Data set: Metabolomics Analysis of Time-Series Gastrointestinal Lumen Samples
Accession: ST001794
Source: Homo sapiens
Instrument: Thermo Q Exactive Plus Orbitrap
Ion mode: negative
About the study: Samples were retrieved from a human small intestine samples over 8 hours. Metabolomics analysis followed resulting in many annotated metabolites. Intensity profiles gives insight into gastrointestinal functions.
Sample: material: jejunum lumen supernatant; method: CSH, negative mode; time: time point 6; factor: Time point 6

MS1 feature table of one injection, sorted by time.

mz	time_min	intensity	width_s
394.2618	8.12	1.6e5	2
440.9966	8.12	1.5e5	2
482.3320	8.12	1.3e5	3
486.8987	8.12	1.2e5	5
146.9644	8.12	1.1e5	6
217.0067	8.12	9.2e4	9
819.6380	8.12	6.9e4	6
359.1523	8.12	6.8e4	3
146.0959	8.12	6.4e4	6
136.9896	8.12	6.4e4	3
262.9262	8.12	6.3e4	11
213.1355	8.12	1.7e5	2
370.2432	8.12	1.2e5	4
212.0995	8.13	2.0e5	5
213.0889	8.13	1.6e5	4
220.0189	8.13	1.3e5	7
220.9948	8.13	1.1e5	3
370.8674	8.14	1.2e5	5
577.4131	8.15	1.6e5	3
233.9231	8.15	1.6e5	2
135.0342	8.15	2.7e5	7
426.9808	8.15	1.4e5	2
300.9111	8.15	1.3e5	8
348.9649	8.15	6.5e4	5
196.0238	8.16	1.2e5	9
215.0809	8.16	7.1e4	11
214.0123	8.16	6.2e4	5
212.9263	8.17	2.7e5	8
211.2264	8.17	2.6e5	4
213.0225	8.17	1.4e5	3
227.2007	8.18	6.9e4	5
383.1737	8.18	6.3e4	3
256.0819	8.20	6.9e4	38
434.9799	8.20	6.2e4	9
449.3111	8.20	2.7e5	12
185.0458	8.20	6.6e4	4
269.0876	8.21	1.3e5	5
683.5812	8.22	1.1e5	2
126.0908	8.22	1.0e5	3
135.0342	8.22	2.3e5	5
412.9166	8.22	1.1e5	22
469.0276	8.22	6.6e4	5
316.9832	8.23	1.6e5	3
382.9139	8.23	1.4e5	2
227.2007	8.23	1.2e5	7
334.1057	8.23	1.2e5	3
212.0483	8.24	2.2e5	2
391.2728	8.24	1.1e5	31
440.9476	8.24	6.3e4	7
139.0055	8.25	3.6e5	5
212.0518	8.25	2.1e5	6
297.1523	8.25	6.3e4	7
426.9809	8.26	1.6e5	5
216.0760	8.26	6.9e4	3
137.0260	8.27	1.8e5	6
211.0661	8.28	1.1e5	9
140.9848	8.29	2.0e5	4
215.0803	8.29	7.7e4	7
141.0218	8.29	1.3e5	7
136.9896	8.29	6.9e4	7
384.9700	8.29	6.5e4	3
316.9832	8.31	1.7e5	2
128.0031	8.31	1.2e5	8
447.2167	8.31	6.8e4	10
135.0343	8.32	2.7e5	6
414.8861	8.32	1.1e5	2
159.9775	8.32	6.4e4	5
262.9755	8.33	1.4e5	2
269.0876	8.33	1.2e5	4
181.0078	8.33	9.6e4	6
212.0960	8.34	2.3e5	5
440.9966	8.34	2.0e5	16
137.0260	8.34	1.7e5	4
212.0474	8.34	1.6e5	9
708.6490	8.34	1.1e5	4
409.2434	8.34	6.7e4	18
292.9450	8.34	6.4e4	3
139.0055	8.34	4.4e5	4
294.1787	8.35	6.7e4	2
819.6382	8.36	6.9e4	13
141.0129	8.36	2.5e5	3
135.0344	8.37	2.2e5	3
212.0994	8.37	2.1e5	5
684.6054	8.37	1.6e5	3
494.9193	8.37	1.1e5	5
274.9709	8.37	6.3e4	4
373.0460	8.37	6.2e4	6
211.2262	8.38	2.7e5	5
129.0906	8.38	6.4e4	9
212.9268	8.38	3.2e5	10
284.2667	8.38	1.5e5	3
450.3136	8.39	7.3e4	11
141.0455	8.41	1.8e5	16
379.2672	8.41	1.1e5	11
218.9625	8.41	6.8e4	41
620.4625	8.41	6.7e4	7
269.0875	8.41	6.6e4	5
306.0257	8.41	6.3e4	11
137.0260	8.42	1.8e5	5
213.1325	8.42	1.7e5	7
